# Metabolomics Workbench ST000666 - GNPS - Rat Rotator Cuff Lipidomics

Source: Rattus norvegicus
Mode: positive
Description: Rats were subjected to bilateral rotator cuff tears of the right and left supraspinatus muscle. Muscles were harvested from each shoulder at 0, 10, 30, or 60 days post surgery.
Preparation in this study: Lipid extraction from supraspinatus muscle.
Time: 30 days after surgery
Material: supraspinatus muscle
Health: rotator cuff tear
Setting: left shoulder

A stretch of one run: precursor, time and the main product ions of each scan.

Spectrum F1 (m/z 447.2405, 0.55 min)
59.063 -> 47
60.066 -> 9
195.035 -> 12
195.091 -> 15
212.119 -> 52
220.087 -> 5
250.177 -> 2
253.092 -> 6
265.180 -> 5
313.149 -> 9
388.182 -> 3
389.183 -> 9
389.200 -> 3
406.204 -> 100
406.256 -> 3
406.295 -> 6
447.240 -> 98

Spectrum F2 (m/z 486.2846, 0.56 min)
83.087 -> 3
100.112 -> 17
195.035 -> 11
195.094 -> 3
212.118 -> 11
253.090 -> 8
313.144 -> 3
371.060 -> 2
387.178 -> 7
388.185 -> 2
389.191 -> 5
406.202 -> 46
406.290 -> 4
445.194 -> 3
447.107 -> 3
447.240 -> 100
447.291 -> 18
447.319 -> 3
486.285 -> 87

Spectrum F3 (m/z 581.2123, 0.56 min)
195.035 -> 100
406.200 -> 7
447.240 -> 16
486.152 -> 3
486.285 -> 33
486.360 -> 3
581.209 -> 14

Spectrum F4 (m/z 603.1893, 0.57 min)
195.036 -> 44
407.880 -> 2
409.161 -> 100
447.239 -> 7
486.285 -> 11
581.211 -> 12
603.194 -> 8

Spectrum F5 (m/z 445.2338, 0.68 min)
59.063 -> 44
281.138 -> 5
387.184 -> 3
415.213 -> 61
432.238 -> 11
432.315 -> 1
445.237 -> 100

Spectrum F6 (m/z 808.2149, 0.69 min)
415.213 -> 2
445.237 -> 18
555.169 -> 3
614.181 -> 100
616.176 -> 4
808.210 -> 96

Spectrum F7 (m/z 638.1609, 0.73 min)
497.142 -> 2
498.149 -> 19
557.165 -> 75
616.178 -> 100
638.159 -> 5

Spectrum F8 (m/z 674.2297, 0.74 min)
557.164 -> 7
614.182 -> 25
616.177 -> 100
674.231 -> 19

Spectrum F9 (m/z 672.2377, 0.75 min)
195.121 -> 3
239.151 -> 3
283.174 -> 2
473.263 -> 82
508.213 -> 2
508.381 -> 6
555.161 -> 6
612.235 -> 3
614.180 -> 100
617.183 -> 3
654.126 -> 10
672.231 -> 19

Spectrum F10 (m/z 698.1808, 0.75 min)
473.263 -> 6
498.148 -> 3
521.140 -> 20
579.144 -> 2
594.169 -> 18
612.179 -> 4
614.180 -> 21
626.158 -> 6
638.158 -> 73
656.168 -> 100
672.133 -> 7
672.231 -> 4
698.179 -> 70

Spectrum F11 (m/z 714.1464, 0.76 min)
498.150 -> 3
521.140 -> 15
579.144 -> 2
594.169 -> 12
610.145 -> 4
612.180 -> 5
614.182 -> 2
616.175 -> 8
626.156 -> 7
638.159 -> 10
642.127 -> 2
654.124 -> 47
656.168 -> 93
672.135 -> 85
698.179 -> 31
714.145 -> 100

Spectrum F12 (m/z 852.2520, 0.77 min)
557.162 -> 6
616.176 -> 100
810.206 -> 25
852.251 -> 18

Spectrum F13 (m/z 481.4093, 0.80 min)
59.063 -> 10
203.142 -> 2
219.175 -> 9
414.264 -> 3
414.323 -> 100
423.360 -> 14
481.411 -> 41

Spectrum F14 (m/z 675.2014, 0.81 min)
558.166 -> 6
614.180 -> 3
615.185 -> 24
616.177 -> 16
617.180 -> 100

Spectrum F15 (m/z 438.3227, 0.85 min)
59.063 -> 6
149.024 -> 6
177.113 -> 7
191.180 -> 28
195.122 -> 51
203.142 -> 9
209.191 -> 6
219.175 -> 27
239.148 -> 28
253.211 -> 9
313.004 -> 7
319.196 -> 7
337.203 -> 10
341.263 -> 10
384.326 -> 11
385.263 -> 10
385.311 -> 12
386.311 -> 8
402.345 -> 10
403.325 -> 33
404.328 -> 9
406.294 -> 6
420.218 -> 14
420.262 -> 10
420.333 -> 100
421.305 -> 7
421.351 -> 30
438.323 -> 54

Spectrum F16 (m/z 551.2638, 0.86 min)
59.063 -> 11
195.034 -> 1
195.125 -> 1
219.174 -> 1
239.150 -> 2
319.197 -> 2
368.302 -> 1
380.207 -> 1
385.315 -> 4
386.302 -> 1
386.317 -> 2
402.335 -> 3
403.335 -> 4
420.261 -> 1
420.286 -> 1
420.311 -> 2
420.337 -> 7
420.374 -> 1
421.277 -> 1
421.350 -> 4
438.194 -> 1
438.258 -> 1
438.284 -> 1
438.324 -> 12
438.376 -> 19
451.160 -> 1
549.514 -> 1
551.264 -> 100

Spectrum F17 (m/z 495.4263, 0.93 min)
59.063 -> 14
367.298 -> 1
384.327 -> 1
385.310 -> 2
402.339 -> 3
403.318 -> 1
419.359 -> 1
420.348 -> 2
437.374 -> 30
493.866 -> 1
495.427 -> 100

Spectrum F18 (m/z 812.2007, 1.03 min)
557.164 -> 5
558.168 -> 3
559.168 -> 3
616.178 -> 93
617.181 -> 38
618.183 -> 100
810.205 -> 38

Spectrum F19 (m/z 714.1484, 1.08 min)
616.179 -> 6
627.102 -> 2
642.123 -> 3
654.126 -> 21
672.136 -> 100
690.147 -> 3
714.147 -> 79

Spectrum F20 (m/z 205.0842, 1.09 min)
144.999 -> 3
145.016 -> 12
145.043 -> 4
145.050 -> 9
145.065 -> 7
149.023 -> 100
163.020 -> 33
163.064 -> 15
163.970 -> 19
164.024 -> 5
170.089 -> 6
181.982 -> 10
188.090 -> 7

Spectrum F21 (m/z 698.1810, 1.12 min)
416.338 -> 15
498.152 -> 2
521.140 -> 16
579.145 -> 2
594.170 -> 14
612.180 -> 3
626.158 -> 6
638.158 -> 38
656.169 -> 100
698.180 -> 54

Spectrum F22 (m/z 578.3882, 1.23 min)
184.074 -> 17
354.279 -> 4
385.276 -> 100
434.257 -> 6
448.330 -> 4
448.352 -> 3
476.822 -> 2
478.286 -> 3
478.321 -> 93
508.279 -> 2
520.338 -> 37
526.293 -> 53
526.433 -> 3
578.386 -> 3

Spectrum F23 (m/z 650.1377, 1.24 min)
184.074 -> 25
329.201 -> 2
385.274 -> 86
434.261 -> 4
448.346 -> 4
478.323 -> 78
520.341 -> 48
526.294 -> 47
526.346 -> 3
526.435 -> 2
555.152 -> 6
578.283 -> 3
578.330 -> 3
578.369 -> 2
578.403 -> 3
591.116 -> 4
614.150 -> 4
650.138 -> 100

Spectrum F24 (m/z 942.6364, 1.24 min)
177.114 -> 1
184.072 -> 1
385.273 -> 14
478.322 -> 15
508.278 -> 1
520.339 -> 13
526.292 -> 12
555.130 -> 1
555.155 -> 2
578.400 -> 1
591.129 -> 5
614.155 -> 2
614.178 -> 1
615.159 -> 1
616.182 -> 2
650.138 -> 58
650.322 -> 1
710.206 -> 2
925.625 -> 5
942.638 -> 100

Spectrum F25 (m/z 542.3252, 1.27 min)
146.982 -> 9
203.180 -> 2
269.226 -> 2
330.280 -> 2
337.274 -> 9
361.274 -> 77
424.346 -> 5
481.187 -> 2
483.249 -> 34
502.293 -> 52
542.322 -> 100

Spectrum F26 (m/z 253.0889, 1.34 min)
59.064 -> 53
88.938 -> 3
116.969 -> 42
134.979 -> 3
152.990 -> 3
195.037 -> 100
253.090 -> 7

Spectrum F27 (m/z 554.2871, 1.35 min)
184.075 -> 30
413.269 -> 100
502.334 -> 5
520.341 -> 45
526.331 -> 8
544.340 -> 100
554.290 -> 64

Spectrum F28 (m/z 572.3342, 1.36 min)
184.074 -> 100
413.269 -> 49
413.307 -> 2
520.340 -> 11
544.340 -> 31
552.348 -> 3
554.290 -> 35
570.356 -> 55
570.471 -> 3
572.336 -> 89

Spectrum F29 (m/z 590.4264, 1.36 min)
133.086 -> 3
165.090 -> 3
177.112 -> 4
184.073 -> 38
247.207 -> 3
291.234 -> 7
413.267 -> 20
447.261 -> 4
520.337 -> 5
526.340 -> 2
530.126 -> 2
544.341 -> 15
552.333 -> 1
554.289 -> 14
570.356 -> 23
572.334 -> 71
573.400 -> 22
590.428 -> 100

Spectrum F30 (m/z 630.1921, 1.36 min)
184.074 -> 4
247.208 -> 2
291.234 -> 3
413.268 -> 4
447.260 -> 2
498.154 -> 2
520.343 -> 1
544.348 -> 4
554.288 -> 3
557.165 -> 6
570.361 -> 8
571.144 -> 1
571.180 -> 6
572.339 -> 15
572.454 -> 1
573.353 -> 1
573.401 -> 12
590.427 -> 40
628.212 -> 1
630.193 -> 100

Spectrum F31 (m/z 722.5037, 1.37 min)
177.112 -> 2
184.074 -> 2
247.207 -> 3
291.234 -> 6
335.261 -> 2
484.123 -> 3
544.325 -> 2
557.172 -> 3
558.165 -> 2
559.171 -> 6
571.174 -> 2
573.398 -> 3
590.422 -> 5
616.177 -> 4
617.177 -> 17
617.427 -> 10
618.183 -> 100
630.192 -> 38
634.181 -> 3
634.452 -> 44
661.452 -> 12
676.333 -> 2
678.249 -> 3
678.479 -> 84
705.476 -> 7
722.506 -> 81

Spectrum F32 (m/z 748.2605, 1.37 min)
247.209 -> 3
291.233 -> 5
554.298 -> 2
557.164 -> 2
572.326 -> 3
590.413 -> 3
617.176 -> 8
617.428 -> 5
618.184 -> 46
628.201 -> 2
630.193 -> 100
634.452 -> 21
661.455 -> 3
678.480 -> 36
688.244 -> 12
704.449 -> 2
705.478 -> 6
705.497 -> 2
722.505 -> 75
748.264 -> 6

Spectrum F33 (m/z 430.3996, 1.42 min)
59.063 -> 100
212.239 -> 10
332.143 -> 9
332.169 -> 2
332.253 -> 4
332.331 -> 90
372.064 -> 3
430.402 -> 61

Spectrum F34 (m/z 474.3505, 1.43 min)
59.064 -> 5
60.087 -> 4
195.036 -> 9
212.237 -> 20
269.216 -> 3
311.290 -> 3
332.153 -> 7
332.215 -> 3
332.331 -> 100
332.358 -> 5
430.319 -> 16
430.354 -> 4
430.373 -> 19
430.400 -> 96
474.357 -> 33

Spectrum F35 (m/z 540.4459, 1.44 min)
184.074 -> 4
226.047 -> 2
269.226 -> 3
327.201 -> 5
330.274 -> 2
330.282 -> 4
389.270 -> 100
471.248 -> 2
478.318 -> 2
479.190 -> 4
496.342 -> 49
523.427 -> 2
528.621 -> 2
530.291 -> 96
530.406 -> 5
540.444 -> 20

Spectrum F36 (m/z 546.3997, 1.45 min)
71.086 -> 1
89.060 -> 1
133.086 -> 2
147.080 -> 1
165.092 -> 2
177.113 -> 3
184.073 -> 31
209.117 -> 1
221.140 -> 1
247.207 -> 3
291.233 -> 5
327.203 -> 2
335.260 -> 2
359.210 -> 1
389.268 -> 8
403.232 -> 8
479.195 -> 1
485.348 -> 1
496.340 -> 5
523.414 -> 1
528.345 -> 1
529.374 -> 32
530.239 -> 1
530.289 -> 11
540.450 -> 5
546.399 -> 100

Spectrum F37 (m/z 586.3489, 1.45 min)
165.089 -> 2
177.112 -> 3
184.073 -> 38
209.119 -> 3
247.206 -> 5
291.233 -> 7
335.256 -> 3
389.269 -> 4
392.309 -> 3
403.232 -> 9
528.344 -> 5
529.375 -> 48
530.291 -> 5
544.651 -> 2
546.358 -> 62
546.400 -> 100
586.349 -> 28

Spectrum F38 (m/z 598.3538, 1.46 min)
59.067 -> 2
184.074 -> 96
195.036 -> 4
359.206 -> 3
387.282 -> 3
392.285 -> 2
403.231 -> 4
496.340 -> 5
518.359 -> 3
526.335 -> 4
528.309 -> 2
529.371 -> 39
530.287 -> 3
537.185 -> 2
540.388 -> 3
546.358 -> 47
546.398 -> 100
546.449 -> 6
551.368 -> 2
586.349 -> 91
586.408 -> 4
586.457 -> 3
586.478 -> 5
596.464 -> 3
598.351 -> 95

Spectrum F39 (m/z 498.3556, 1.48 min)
175.148 -> 3
184.073 -> 100
185.076 -> 47
186.077 -> 40
195.035 -> 3
196.039 -> 3
301.292 -> 4
319.299 -> 11
330.016 -> 3
336.328 -> 8
337.310 -> 8
354.336 -> 42
355.322 -> 13
372.059 -> 8
372.297 -> 3
372.347 -> 25
390.984 -> 5
480.331 -> 11
481.376 -> 3

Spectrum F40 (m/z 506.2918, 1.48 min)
184.073 -> 31
185.077 -> 15
186.078 -> 12
315.277 -> 2
354.337 -> 8
365.269 -> 56
372.052 -> 3
372.349 -> 7
390.982 -> 2
480.335 -> 4
489.228 -> 11
498.151 -> 3
498.346 -> 100
498.403 -> 6
506.289 -> 21

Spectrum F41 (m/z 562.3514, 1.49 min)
125.005 -> 2
184.073 -> 74
185.072 -> 2
195.035 -> 3
249.115 -> 2
354.348 -> 2
365.268 -> 52
372.344 -> 2
390.986 -> 2
421.284 -> 2
461.191 -> 4
465.131 -> 3
489.226 -> 8
498.139 -> 3
498.295 -> 2
498.344 -> 44
498.392 -> 2
502.149 -> 2
506.249 -> 3
506.290 -> 17
506.339 -> 3
506.364 -> 2
506.399 -> 2
562.350 -> 100

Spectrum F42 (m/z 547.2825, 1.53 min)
59.064 -> 2
184.073 -> 12
185.077 -> 4
313.272 -> 9
359.209 -> 4
400.343 -> 4
441.325 -> 3
458.350 -> 3
459.249 -> 49
485.351 -> 12
502.376 -> 22
518.323 -> 100
530.376 -> 8
547.283 -> 8

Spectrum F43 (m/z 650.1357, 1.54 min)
184.073 -> 27
185.078 -> 2
292.238 -> 3
313.276 -> 13
359.205 -> 4
400.343 -> 4
403.239 -> 4
404.236 -> 4
445.020 -> 8
445.041 -> 3
459.251 -> 45
485.344 -> 8
487.032 -> 4
489.276 -> 9
502.372 -> 20
502.405 -> 3
518.276 -> 8
518.323 -> 100
529.351 -> 6
530.320 -> 3
530.379 -> 21
546.380 -> 3
547.288 -> 21
547.362 -> 77
547.402 -> 49
591.133 -> 5
614.165 -> 2
650.142 -> 71

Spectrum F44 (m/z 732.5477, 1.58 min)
177.111 -> 2
184.073 -> 20
301.272 -> 3
319.284 -> 4
363.313 -> 3
478.333 -> 4
490.327 -> 4
496.339 -> 6
508.340 -> 47
508.451 -> 3
547.320 -> 2
612.245 -> 3
614.181 -> 97
629.173 -> 2
672.137 -> 10
672.194 -> 2
672.236 -> 21
672.286 -> 3
674.211 -> 9
674.240 -> 3
674.409 -> 3
690.141 -> 3
714.386 -> 3
714.429 -> 4
715.524 -> 15
732.547 -> 100

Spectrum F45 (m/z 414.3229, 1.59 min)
195.036 -> 100
271.154 -> 9
371.055 -> 20
389.066 -> 5
397.299 -> 10
414.322 -> 5

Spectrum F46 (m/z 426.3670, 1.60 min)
59.064 -> 24
85.031 -> 8
144.103 -> 2
165.093 -> 3
183.096 -> 2
195.036 -> 100
209.120 -> 3
271.154 -> 29
311.001 -> 3
329.008 -> 4
367.190 -> 3
367.285 -> 6
371.058 -> 28
389.070 -> 8
397.299 -> 22
414.323 -> 14

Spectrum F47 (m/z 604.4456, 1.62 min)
184.075 -> 14
185.079 -> 3
186.078 -> 2
415.287 -> 35
478.334 -> 10
479.333 -> 2
479.353 -> 2
480.338 -> 8
494.786 -> 2
496.290 -> 3
496.341 -> 75
497.345 -> 18
498.346 -> 100
519.323 -> 8
539.418 -> 6
546.357 -> 5
554.396 -> 7
556.298 -> 17
556.332 -> 4
556.439 -> 34
587.410 -> 5
604.443 -> 18

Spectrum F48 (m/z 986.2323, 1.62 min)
415.285 -> 9
460.253 -> 2
478.325 -> 2
480.346 -> 2
496.343 -> 21
497.346 -> 8
498.350 -> 22
519.327 -> 2
539.410 -> 3
546.363 -> 2
556.311 -> 3
556.415 -> 3
556.450 -> 7
587.410 -> 4
598.166 -> 7
604.311 -> 4
604.359 -> 6
604.443 -> 11
792.195 -> 100
986.226 -> 20

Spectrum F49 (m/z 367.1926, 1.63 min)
240.268 -> 15
309.044 -> 2
332.216 -> 3
332.331 -> 100
367.195 -> 76

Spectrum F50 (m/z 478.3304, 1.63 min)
181.025 -> 3
191.038 -> 4
197.046 -> 2
240.269 -> 9
299.133 -> 3
332.217 -> 2
332.301 -> 2
332.332 -> 80
367.195 -> 100
419.255 -> 3
478.327 -> 80

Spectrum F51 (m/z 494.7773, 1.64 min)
163.013 -> 7
240.270 -> 7
332.331 -> 45
367.154 -> 3
367.194 -> 79
419.253 -> 4
478.328 -> 100
